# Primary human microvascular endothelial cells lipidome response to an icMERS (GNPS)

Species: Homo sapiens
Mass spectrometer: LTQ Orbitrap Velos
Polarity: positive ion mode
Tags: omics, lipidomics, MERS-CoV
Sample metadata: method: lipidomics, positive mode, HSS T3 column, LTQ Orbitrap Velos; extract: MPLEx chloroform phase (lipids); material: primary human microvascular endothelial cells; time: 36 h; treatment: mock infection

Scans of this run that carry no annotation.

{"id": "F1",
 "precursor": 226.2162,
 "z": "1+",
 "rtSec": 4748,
 "peakList": [[72.0734,298],[138.1834,112],[140.1274,165],[152.1399,90],[164.1140,179],[166.1268,556],[180.2149,999],[184.9826,165],[208.2446,852],[209.2590,375]]}

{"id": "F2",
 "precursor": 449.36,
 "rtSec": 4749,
 "peakList": [[85.1143,461],[99.0997,283],[100.0919,179],[141.1313,953],[142.1538,842],[289.2509,326],[290.1984,803],[291.1655,999],[308.2053,383],[309.2190,512]]}

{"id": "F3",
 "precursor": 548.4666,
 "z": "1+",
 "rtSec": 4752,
 "peakList": [[305.3326,125],[338.3264,113],[348.2878,198],[461.4009,115],[475.3347,300],[490.5118,736],[491.5251,117],[530.5685,999],[531.4335,593],[540.2443,140]]}

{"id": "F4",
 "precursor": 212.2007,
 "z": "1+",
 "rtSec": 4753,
 "peakList": [[58.0677,971],[126.1397,334],[150.0984,381],[155.1433,901],[166.0094,501],[170.1990,290],[171.0320,236],[180.1061,210],[194.0995,731],[195.1458,999]]}

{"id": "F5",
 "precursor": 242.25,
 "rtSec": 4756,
 "peakList": [[101.1273,446],[143.1632,577],[181.9975,999],[183.0528,190],[196.1682,261],[198.0362,60],[200.0480,92],[214.2275,92],[224.2445,197],[225.2421,79]]}

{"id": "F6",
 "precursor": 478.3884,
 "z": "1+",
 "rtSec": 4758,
 "peakList": [[102.1277,169],[163.1777,61],[167.9935,462],[172.1071,58],[263.9021,121],[304.9033,145],[322.9140,268],[360.8395,234],[409.3322,56],[419.8519,999]]}

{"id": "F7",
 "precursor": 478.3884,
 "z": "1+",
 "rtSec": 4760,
 "peakList": [[168.0385,93],[361.0718,103],[418.4388,163],[419.3468,158],[420.2275,118],[421.4881,149],[433.5155,97],[437.2610,113],[460.3248,999],[461.4207,628]]}

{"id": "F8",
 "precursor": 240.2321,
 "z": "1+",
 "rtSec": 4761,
 "peakList": [[86.1089,210],[136.0481,136],[140.1339,214],[152.0702,166],[155.1835,57],[166.1291,138],[168.2062,134],[181.1926,914],[182.1073,960],[194.2109,999]]}

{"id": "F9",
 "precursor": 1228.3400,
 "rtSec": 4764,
 "peakList": [[861.2896,62],[932.0412,63],[933.9163,58],[1173.8884,56],[1177.8008,79],[1193.4883,65],[1200.0621,58],[1210.5906,424],[1211.5643,999],[1224.3864,63]]}

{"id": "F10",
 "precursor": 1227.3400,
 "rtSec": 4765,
 "peakList": [[653.1925,65],[738.0329,64],[852.8350,45],[1115.2877,41],[1172.2134,49],[1174.5533,55],[1179.5243,41],[1192.4707,72],[1209.5500,110],[1210.4845,999]]}

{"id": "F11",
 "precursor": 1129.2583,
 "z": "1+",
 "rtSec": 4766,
 "peakList": [[296.3286,129],[356.3362,139],[732.9351,115],[956.0489,191],[982.6517,180],[1076.2037,126],[1078.3643,141],[1099.7936,177],[1111.3804,999],[1112.4446,647]]}

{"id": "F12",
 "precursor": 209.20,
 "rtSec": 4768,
 "peakList": [[149.0580,999],[167.0405,354],[191.0415,686]]}

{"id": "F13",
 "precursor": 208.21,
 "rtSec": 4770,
 "peakList": [[207.1943,9],[208.1372,8],[208.1695,227],[208.2060,999]]}

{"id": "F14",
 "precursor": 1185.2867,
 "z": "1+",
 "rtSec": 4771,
 "peakList": [[1132.5260,22],[1167.3671,33],[1168.3977,999]]}

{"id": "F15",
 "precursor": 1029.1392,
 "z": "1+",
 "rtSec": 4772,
 "peakList": [[663.6941,36],[685.9552,23],[745.4766,29],[927.1404,22],[970.8807,26],[982.9435,35],[999.1414,96],[1009.4160,24],[1011.3430,304],[1012.2922,999]]}

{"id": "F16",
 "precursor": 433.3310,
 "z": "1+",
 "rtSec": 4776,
 "peakList": [[85.0842,548],[99.0635,209],[127.1058,788],[141.0764,810],[148.9963,322],[275.1161,946],[289.1164,999],[293.1466,379],[307.1667,320],[415.3610,84]]}

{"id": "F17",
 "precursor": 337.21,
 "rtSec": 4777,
 "peakList": [[109.1055,119],[137.1001,106],[147.1743,97],[169.1050,68],[266.2120,79],[277.3455,126],[281.2671,124],[307.6866,122],[319.3553,999],[320.2899,200]]}

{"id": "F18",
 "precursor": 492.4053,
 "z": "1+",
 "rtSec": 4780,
 "peakList": [[168.0006,103],[270.0811,105],[433.2427,199],[434.2132,275],[436.4038,113],[447.4467,981],[451.0467,241],[474.3720,999],[475.2991,540],[483.8169,206]]}

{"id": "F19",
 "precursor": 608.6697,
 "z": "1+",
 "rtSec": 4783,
 "peakList": [[296.3191,234],[297.3332,41],[590.7595,999],[591.7415,527]]}

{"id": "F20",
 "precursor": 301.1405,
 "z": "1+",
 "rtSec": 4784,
 "peakList": [[117.1007,62],[180.1552,120],[181.1373,46],[219.2442,121],[241.2286,123],[242.1265,144],[255.2785,65],[265.1836,59],[283.2299,999],[284.2698,359]]}

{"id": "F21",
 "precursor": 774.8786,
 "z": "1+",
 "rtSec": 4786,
 "peakList": [[774.4567,5],[774.5785,6],[774.6315,5],[774.8790,999],[775.0985,5],[775.1609,6],[775.2272,7],[775.2913,6],[775.3586,5]]}

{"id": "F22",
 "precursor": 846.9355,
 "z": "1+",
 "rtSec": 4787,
 "peakList": [[184.0735,109],[296.3279,23],[300.3255,21],[338.3789,98],[356.3889,999],[534.5957,74],[590.6589,162],[828.9232,83],[846.9366,420]]}

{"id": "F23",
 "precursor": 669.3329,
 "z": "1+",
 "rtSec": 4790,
 "peakList": [[277.2905,78],[283.3341,84],[284.3504,66],[295.3645,752],[311.3387,181],[340.1022,326],[535.0699,62],[552.7726,412],[650.9589,289],[652.2803,999]]}

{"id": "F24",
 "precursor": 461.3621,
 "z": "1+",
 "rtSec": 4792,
 "peakList": [[85.1126,441],[113.1201,71],[141.1265,848],[149.0589,143],[155.1399,595],[289.1655,999],[303.1942,897],[307.1891,490],[321.1854,347],[443.4560,56]]}

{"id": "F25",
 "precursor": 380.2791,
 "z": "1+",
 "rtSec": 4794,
 "peakList": [[144.0869,102],[235.0523,107],[281.1649,111],[310.2466,120],[320.1144,293],[321.2404,495],[337.3625,102],[344.2323,365],[362.3567,481],[363.3133,999]]}

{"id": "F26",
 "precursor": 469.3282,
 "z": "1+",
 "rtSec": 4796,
 "peakList": [[300.2671,157],[301.3570,203],[329.2740,999],[330.1349,155],[409.3245,265],[411.1432,112],[412.8465,172],[450.7808,121],[451.5459,173],[452.5028,507]]}

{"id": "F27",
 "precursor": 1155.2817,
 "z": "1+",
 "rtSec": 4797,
 "peakList": [[404.4393,182],[429.3755,202],[577.2788,177],[579.3757,217],[854.5700,200],[1054.7446,263],[1073.0582,289],[1105.3455,341],[1137.2002,724],[1138.3032,999]]}

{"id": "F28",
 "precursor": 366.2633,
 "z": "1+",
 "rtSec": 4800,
 "peakList": [[306.1365,187],[307.1422,155],[308.0477,340],[309.0479,999],[310.2032,193],[320.2122,223],[325.0667,151],[339.9985,233],[348.3452,963],[349.3467,833]]}

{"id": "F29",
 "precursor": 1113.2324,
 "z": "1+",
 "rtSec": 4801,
 "peakList": [[267.0272,41],[277.2768,46],[282.1925,49],[992.1812,51],[1020.5162,161],[1077.2964,79],[1094.3478,116],[1095.8073,999],[1096.4448,772],[1097.1067,47]]}

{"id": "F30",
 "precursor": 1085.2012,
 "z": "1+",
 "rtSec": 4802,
 "peakList": [[552.6836,52],[646.6738,74],[833.4426,70],[871.4449,44],[881.0778,51],[1050.3683,209],[1057.6461,58],[1067.2526,716],[1068.2100,999],[1068.8429,75]]}

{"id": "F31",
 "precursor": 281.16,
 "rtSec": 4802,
 "peakList": [[98.0398,84],[149.0234,666],[150.0267,999],[151.0281,821],[157.1721,99],[227.9708,87],[241.9906,194],[243.7709,80]]}

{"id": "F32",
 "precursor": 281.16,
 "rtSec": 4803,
 "peakList": [[149.0945,104],[150.0874,131],[151.0500,110],[204.9789,183],[206.0705,418],[207.0957,999],[263.1851,140],[264.1606,48]]}

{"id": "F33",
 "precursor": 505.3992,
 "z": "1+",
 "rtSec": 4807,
 "peakList": [[249.2529,147],[283.1861,142],[332.2873,174],[445.3424,433],[447.5084,665],[448.2368,175],[449.0965,139],[487.4916,999],[488.1833,609],[497.1660,457]]}

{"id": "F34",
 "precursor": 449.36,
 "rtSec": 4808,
 "peakList": [[99.1198,313],[141.1487,847],[142.1458,674],[289.1815,336],[290.1655,663],[291.2742,999],[308.3015,214],[309.2666,291],[391.3036,51],[431.4766,131]]}

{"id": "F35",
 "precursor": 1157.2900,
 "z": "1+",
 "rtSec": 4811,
 "peakList": [[394.4827,75],[515.4747,46],[971.2908,74],[1068.9292,49],[1070.1331,81],[1099.5095,55],[1114.4042,49],[1139.2985,241],[1140.1338,210],[1157.2943,999]]}

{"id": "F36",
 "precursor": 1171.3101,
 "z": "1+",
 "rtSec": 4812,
 "peakList": [[651.8239,390],[781.6483,477],[849.5354,486],[860.0773,539],[981.1170,569],[1003.6882,401],[1066.2939,504],[1111.3689,417],[1135.4781,999],[1153.5845,567]]}

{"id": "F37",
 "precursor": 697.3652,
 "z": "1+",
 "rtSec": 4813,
 "peakList": [[305.3254,95],[311.2197,242],[323.3403,954],[340.1170,265],[507.4621,174],[552.6851,154],[580.7518,420],[637.4164,156],[679.0554,315],[680.1426,999]]}

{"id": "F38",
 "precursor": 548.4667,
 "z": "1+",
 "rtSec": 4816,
 "peakList": [[305.2797,83],[474.7212,88],[475.5759,103],[489.3791,103],[490.4081,421],[513.5502,101],[520.7468,91],[530.5519,999],[531.4673,620],[532.0896,87]]}

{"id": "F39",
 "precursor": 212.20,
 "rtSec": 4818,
 "peakList": [[124.1400,184],[128.1102,81],[141.1148,999],[153.1758,193],[166.1984,209],[168.1891,135],[170.1476,144],[192.0961,106],[194.1700,341],[195.2052,423]]}

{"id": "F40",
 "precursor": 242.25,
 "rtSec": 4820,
 "peakList": [[71.0939,21],[75.0560,59],[143.1526,448],[169.1805,98],[182.0256,860],[183.0457,209],[184.2390,999],[200.1864,33]]}

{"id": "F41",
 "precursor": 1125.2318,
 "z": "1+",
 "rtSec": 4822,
 "peakList": [[602.6318,72],[881.0400,151],[960.8062,68],[1028.0352,149],[1029.0692,77],[1082.9565,106],[1091.3307,231],[1093.3772,98],[1108.2703,536],[1109.2743,999]]}

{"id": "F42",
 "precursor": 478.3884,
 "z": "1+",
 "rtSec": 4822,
 "peakList": [[102.1275,111],[167.9935,302],[303.3736,77],[304.9027,144],[322.9154,293],[328.0041,61],[360.8394,412],[372.4520,60],[418.8598,91],[419.8529,999]]}

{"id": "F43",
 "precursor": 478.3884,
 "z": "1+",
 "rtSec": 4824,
 "peakList": [[168.0997,207],[348.2106,131],[361.1811,136],[419.6726,207],[446.1599,344],[447.3141,206],[450.5121,142],[459.8530,453],[460.5547,630],[461.4225,999]]}

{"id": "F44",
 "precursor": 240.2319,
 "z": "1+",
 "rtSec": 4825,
 "peakList": [[136.1475,95],[168.1509,117],[181.1714,718],[181.9954,780],[194.2066,999],[198.0401,59],[206.1844,144],[207.1525,59],[222.1291,516],[223.2620,441]]}

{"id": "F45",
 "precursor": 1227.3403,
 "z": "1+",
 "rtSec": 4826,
 "peakList": [[1174.5232,27],[1209.1595,63],[1210.3356,999]]}

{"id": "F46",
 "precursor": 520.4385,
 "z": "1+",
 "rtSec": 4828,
 "peakList": [[281.1870,29],[391.0576,35],[460.4491,81],[461.3932,115],[462.3892,48],[485.4865,26],[490.6947,27],[502.5807,999],[503.5376,532],[504.2024,37]]}

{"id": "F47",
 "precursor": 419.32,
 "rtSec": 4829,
 "peakList": [[85.1062,188],[127.1378,574],[141.1797,263],[149.0665,270],[261.1541,327],[275.2146,999],[289.2279,188],[293.1739,313],[401.3373,114],[402.3924,105]]}

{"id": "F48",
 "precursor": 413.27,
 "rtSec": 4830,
 "peakList": [[129.1366,116],[171.0927,73],[301.1842,999],[302.3003,123],[354.1089,82],[355.1818,121],[367.1425,89],[377.3050,96],[395.2145,523],[396.2939,192]]}

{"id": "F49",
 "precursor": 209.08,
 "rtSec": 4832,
 "peakList": [[149.0237,999],[167.0240,475],[182.2144,96],[191.0055,782]]}

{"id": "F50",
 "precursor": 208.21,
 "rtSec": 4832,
 "peakList": [[207.1953,9],[208.1014,5],[208.1182,6],[208.1358,7],[208.1696,227],[208.2061,999],[208.2374,5],[208.2456,5]]}

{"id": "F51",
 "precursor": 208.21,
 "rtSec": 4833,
 "peakList": [[100.1342,287],[149.1520,140],[164.1559,109],[191.1300,999],[192.1519,65]]}

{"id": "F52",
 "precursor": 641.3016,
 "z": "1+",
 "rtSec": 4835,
 "peakList": [[255.1687,49],[267.2344,735],[340.0988,270],[454.4490,53],[524.6840,115],[553.3278,54],[622.8339,155],[623.6627,289],[624.3620,999],[632.2090,52]]}

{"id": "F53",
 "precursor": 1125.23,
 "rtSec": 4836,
 "peakList": [[457.4415,98],[589.6375,93],[796.8454,89],[832.6177,107],[887.1276,78],[1019.9435,80],[1065.5404,93],[1090.3331,391],[1107.2151,622],[1108.2535,999]]}

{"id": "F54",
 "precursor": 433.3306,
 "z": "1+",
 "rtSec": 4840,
 "peakList": [[85.1216,484],[127.1305,706],[141.1602,748],[149.0940,252],[275.1555,999],[289.1535,978],[293.2094,309],[307.2354,317],[320.9989,58],[415.4344,36]]}

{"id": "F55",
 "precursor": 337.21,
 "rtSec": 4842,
 "peakList": [[121.1049,177],[245.2645,300],[261.2613,336],[279.1374,455],[292.1933,254],[293.1067,153],[295.1904,220],[301.8957,198],[319.3803,999],[320.2226,159]]}

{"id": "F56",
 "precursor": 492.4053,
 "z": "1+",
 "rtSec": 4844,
 "peakList": [[301.2100,102],[367.2856,127],[432.1911,146],[434.3156,374],[436.2108,168],[447.2932,647],[460.2614,98],[471.0089,184],[474.3307,999],[475.3666,659]]}

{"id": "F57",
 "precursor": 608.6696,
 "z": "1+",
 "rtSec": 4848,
 "peakList": [[296.3543,254],[352.4358,319],[590.7530,999],[591.7173,592]]}

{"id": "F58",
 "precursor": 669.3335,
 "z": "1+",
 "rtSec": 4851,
 "peakList": [[277.3075,137],[283.3065,99],[295.3171,859],[339.9694,196],[495.4157,57],[550.8149,58],[552.6796,254],[633.5449,75],[650.8237,163],[652.2007,999]]}

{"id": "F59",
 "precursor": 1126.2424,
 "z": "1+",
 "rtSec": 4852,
 "peakList": [[587.7398,131],[799.8737,127],[840.8535,187],[860.9519,132],[912.9106,140],[1043.0294,186],[1077.2257,108],[1093.0723,158],[1110.1239,546],[1111.3438,999]]}

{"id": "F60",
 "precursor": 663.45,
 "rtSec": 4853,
 "peakList": [[551.3284,191],[607.4333,999],[646.7751,102]]}

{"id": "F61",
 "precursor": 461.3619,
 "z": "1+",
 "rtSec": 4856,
 "peakList": [[85.1038,505],[99.1236,485],[141.1232,765],[149.0174,135],[155.1864,630],[166.9787,43],[289.1226,999],[303.1422,818],[307.2104,514],[321.2568,386]]}

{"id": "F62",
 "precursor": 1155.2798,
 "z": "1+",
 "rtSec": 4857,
 "peakList": [[289.1112,362],[578.2384,988],[701.7632,198],[1066.9661,205],[1104.2052,416],[1113.4889,403],[1119.4508,281],[1137.4135,654],[1138.2502,999],[1146.7836,329]]}

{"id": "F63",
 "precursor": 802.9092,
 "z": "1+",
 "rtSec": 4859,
 "peakList": [[802.5502,5],[802.6169,6],[802.9116,999],[803.1434,6],[803.2012,7],[803.2699,7],[803.3373,7],[803.4071,7]]}

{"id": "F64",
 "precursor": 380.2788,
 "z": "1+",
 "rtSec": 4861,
 "peakList": [[226.2157,143],[251.0717,159],[268.1902,230],[309.2576,128],[320.3045,269],[322.0943,173],[334.1534,340],[339.0694,110],[362.2273,999],[363.3167,444]]}

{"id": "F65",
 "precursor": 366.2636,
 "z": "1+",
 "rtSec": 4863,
 "peakList": [[197.0599,999],[203.8955,78],[223.0487,72],[242.7569,82],[295.0931,76],[348.3333,80],[361.7402,77],[366.2627,156]]}

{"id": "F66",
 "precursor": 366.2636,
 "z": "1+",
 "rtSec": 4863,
 "peakList": [[215.2127,336],[290.7805,169],[308.1416,401],[309.2191,955],[322.3418,321],[330.3183,179],[340.2113,224],[348.3535,782],[349.3538,999],[350.3624,195]]}

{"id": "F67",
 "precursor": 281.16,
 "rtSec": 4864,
 "peakList": [[149.0233,574],[150.0267,999],[151.0287,714],[174.9118,79],[213.8568,85],[241.9874,139],[264.2431,131],[281.1614,261]]}

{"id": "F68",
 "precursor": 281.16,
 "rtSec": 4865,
 "peakList": [[149.1415,83],[150.1073,136],[151.0583,239],[205.2358,143],[206.1484,355],[207.1232,999],[246.2874,34]]}

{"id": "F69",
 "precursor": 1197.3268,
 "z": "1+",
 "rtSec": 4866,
 "peakList": [[296.3417,192],[370.6581,164],[491.5895,208],[945.1664,156],[1034.6284,194],[1121.5203,170],[1143.4486,368],[1155.1143,189],[1179.4595,773],[1180.4222,999]]}

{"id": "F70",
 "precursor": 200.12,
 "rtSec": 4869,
 "peakList": [[126.1281,230],[137.0302,146],[140.1749,999],[141.0595,250],[154.1940,627],[155.1531,194],[158.1834,410],[159.0389,390],[177.1843,220],[183.0220,834]]}

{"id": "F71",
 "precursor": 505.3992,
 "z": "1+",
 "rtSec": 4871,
 "peakList": [[266.1821,103],[364.8812,295],[402.1890,102],[445.3207,348],[447.4368,273],[474.3270,115],[478.2559,108],[487.5240,493],[488.4902,410],[497.2479,999]]}

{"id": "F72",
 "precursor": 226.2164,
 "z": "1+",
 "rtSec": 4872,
 "peakList": [[58.0833,260],[123.1318,117],[126.1585,108],[150.1243,120],[164.1607,187],[166.0814,733],[168.2141,264],[180.2247,790],[185.1244,255],[208.1103,999]]}

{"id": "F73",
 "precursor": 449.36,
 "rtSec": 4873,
 "peakList": [[85.0706,355],[99.0653,325],[141.1361,903],[142.1336,664],[149.0362,151],[289.1853,370],[290.1782,733],[291.1183,999],[308.2377,337],[309.2747,335]]}

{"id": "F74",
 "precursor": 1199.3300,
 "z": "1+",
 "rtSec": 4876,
 "peakList": [[731.9279,279],[816.8700,300],[991.1465,517],[1031.1835,282],[1119.6558,475],[1154.8948,237],[1159.4741,330],[1181.5544,798],[1182.4646,999],[1183.0840,243]]}

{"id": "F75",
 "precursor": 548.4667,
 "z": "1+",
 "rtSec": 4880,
 "peakList": [[305.0279,223],[306.2729,145],[348.4073,128],[417.3318,150],[488.2836,138],[490.1847,396],[513.4329,121],[530.6260,999],[531.4857,874],[532.1200,201]]}

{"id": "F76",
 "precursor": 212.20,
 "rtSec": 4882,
 "peakList": [[58.0340,619],[123.1208,569],[126.1539,206],[152.1905,805],[153.1561,117],[166.2039,191],[170.0312,195],[171.0840,261],[194.1028,999],[195.1988,592]]}

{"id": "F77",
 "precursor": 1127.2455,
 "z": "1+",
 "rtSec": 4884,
 "peakList": [[829.8754,57],[844.0009,109],[904.8512,83],[1067.5508,60],[1082.8676,66],[1083.7367,59],[1092.2783,153],[1109.2910,160],[1110.2864,999],[1113.4230,69]]}

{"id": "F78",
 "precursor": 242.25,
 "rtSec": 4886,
 "peakList": [[143.1165,524],[156.1854,55],[164.9280,26],[182.0098,774],[183.0350,117],[184.2346,999],[196.1220,310],[200.0547,160],[224.1880,118],[225.1644,40]]}

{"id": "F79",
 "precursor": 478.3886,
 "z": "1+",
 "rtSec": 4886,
 "peakList": [[102.1279,75],[167.9936,231],[169.9874,45],[250.0861,37],[263.9018,115],[304.9053,230],[322.9153,236],[360.8392,370],[418.8542,47],[419.8537,999]]}

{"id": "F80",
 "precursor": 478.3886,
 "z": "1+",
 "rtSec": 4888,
 "peakList": [[167.9519,314],[223.9929,132],[277.2254,107],[395.9985,166],[418.1980,129],[419.7021,253],[420.3380,127],[433.4612,172],[460.3676,999],[461.2846,732]]}

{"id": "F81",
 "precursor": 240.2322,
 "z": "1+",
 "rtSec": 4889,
 "peakList": [[141.0769,278],[154.1678,242],[155.1472,246],[166.2116,574],[169.0682,623],[181.0882,810],[182.0043,999],[194.2035,879],[198.1835,244],[222.2199,639]]}

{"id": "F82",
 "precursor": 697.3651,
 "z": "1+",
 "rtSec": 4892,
 "peakList": [[311.3761,361],[323.3709,999],[327.2723,80],[340.0371,322],[580.7097,557],[599.6104,101],[639.4951,122],[678.9302,312],[679.7230,434],[680.5369,755]]}

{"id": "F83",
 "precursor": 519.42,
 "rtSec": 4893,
 "peakList": [[267.2535,157],[281.2230,260],[365.2292,204],[384.3765,309],[459.3903,198],[462.7249,182],[483.4329,546],[492.7118,154],[501.5002,999],[502.6100,582]]}

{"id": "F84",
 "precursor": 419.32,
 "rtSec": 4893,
 "peakList": [[100.9613,28],[136.1121,35],[149.0234,442],[178.8389,33],[248.8834,31],[309.2593,32],[311.9337,35],[360.8391,999],[368.0009,39]]}

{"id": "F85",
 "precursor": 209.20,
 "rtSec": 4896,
 "peakList": [[139.1400,56],[149.0125,999],[167.0161,739],[168.0357,27],[191.0700,824]]}

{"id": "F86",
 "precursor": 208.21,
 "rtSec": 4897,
 "peakList": [[207.1955,6],[208.1364,6],[208.1695,218],[208.2060,999],[208.2461,6]]}

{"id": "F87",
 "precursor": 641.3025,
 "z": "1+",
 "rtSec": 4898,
 "peakList": [[213.2686,35],[267.3130,340],[340.0271,126],[341.3434,33],[342.3689,54],[524.6657,94],[581.4626,69],[583.5027,52],[622.8042,101],[624.2516,999]]}

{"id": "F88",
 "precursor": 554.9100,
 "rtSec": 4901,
 "peakList": [[270.2817,151],[297.3266,168],[298.3687,60],[470.3788,87],[495.3575,63],[497.3330,91],[512.3767,43],[536.5839,595],[537.8483,999],[538.5309,93]]}

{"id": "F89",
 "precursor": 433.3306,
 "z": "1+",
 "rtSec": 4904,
 "peakList": [[99.1176,160],[127.1188,708],[141.1322,806],[149.1121,282],[275.1966,999],[289.1434,972],[293.1431,330],[307.2328,301],[415.3453,70],[416.2953,67]]}

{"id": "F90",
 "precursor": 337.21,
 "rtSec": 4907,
 "peakList": [[97.1224,56],[181.1585,63],[189.2295,47],[238.1588,138],[253.2021,115],[299.3412,58],[300.9267,78],[305.3184,45],[319.3411,999],[320.3954,721]]}

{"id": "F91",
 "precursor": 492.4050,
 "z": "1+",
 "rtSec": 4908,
 "peakList": [[168.0718,169],[175.0331,189],[367.8909,141],[409.3710,164],[433.4937,279],[434.2455,175],[447.4171,999],[452.0722,203],[474.5621,718],[475.3959,945]]}

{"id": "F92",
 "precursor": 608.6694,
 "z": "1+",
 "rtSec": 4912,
 "peakList": [[296.3544,216],[353.4335,55],[552.4834,39],[590.7828,999],[591.7760,503]]}

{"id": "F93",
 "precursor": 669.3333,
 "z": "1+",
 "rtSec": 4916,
 "peakList": [[295.2400,999],[312.3526,86],[340.0128,351],[552.8210,395],[595.8765,64],[621.6315,77],[650.9644,154],[651.8848,334],[652.4868,680],[660.7083,73]]}

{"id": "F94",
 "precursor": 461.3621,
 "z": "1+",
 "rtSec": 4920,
 "peakList": [[99.1150,433],[113.1403,59],[141.1076,743],[149.1299,133],[155.1063,603],[289.1097,999],[302.3394,66],[303.1552,619],[307.2119,404],[321.2321,303]]}

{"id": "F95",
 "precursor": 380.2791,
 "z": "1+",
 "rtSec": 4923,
 "peakList": [[268.2525,334],[299.1357,213],[318.1812,198],[321.2531,661],[322.2285,414],[324.3973,462],[337.9396,376],[362.3744,830],[363.3403,999],[371.0089,351]]}

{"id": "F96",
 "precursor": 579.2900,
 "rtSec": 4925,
 "peakList": [[301.1052,999],[519.4324,32],[520.6314,20],[560.7189,22],[561.4185,64],[562.7264,342],[571.1074,42]]}

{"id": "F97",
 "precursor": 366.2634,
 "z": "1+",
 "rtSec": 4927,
 "peakList": [[99.0530,83],[143.0404,75],[163.8077,76],[185.8515,72],[197.0599,999],[220.9696,93],[241.9015,79],[264.7935,81],[321.3080,74]]}

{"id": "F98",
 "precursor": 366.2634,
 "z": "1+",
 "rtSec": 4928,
 "peakList": [[199.0777,211],[210.2453,165],[295.3412,201],[309.1213,612],[310.7034,284],[321.8560,367],[323.8069,329],[340.1573,305],[348.3303,743],[349.3909,999]]}

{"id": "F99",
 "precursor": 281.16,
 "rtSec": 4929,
 "peakList": [[149.0187,71],[150.1568,109],[151.0511,126],[205.1047,215],[206.1174,384],[207.0847,999],[224.2798,22],[245.2997,29],[263.2661,104]]}

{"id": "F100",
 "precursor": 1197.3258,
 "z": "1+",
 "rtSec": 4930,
 "peakList": [[407.7292,460],[867.8455,749],[897.8526,228],[944.7143,432],[1077.3842,334],[1094.4850,354],[1110.9136,297],[1166.7277,243],[1172.8008,385],[1179.3351,999]]}
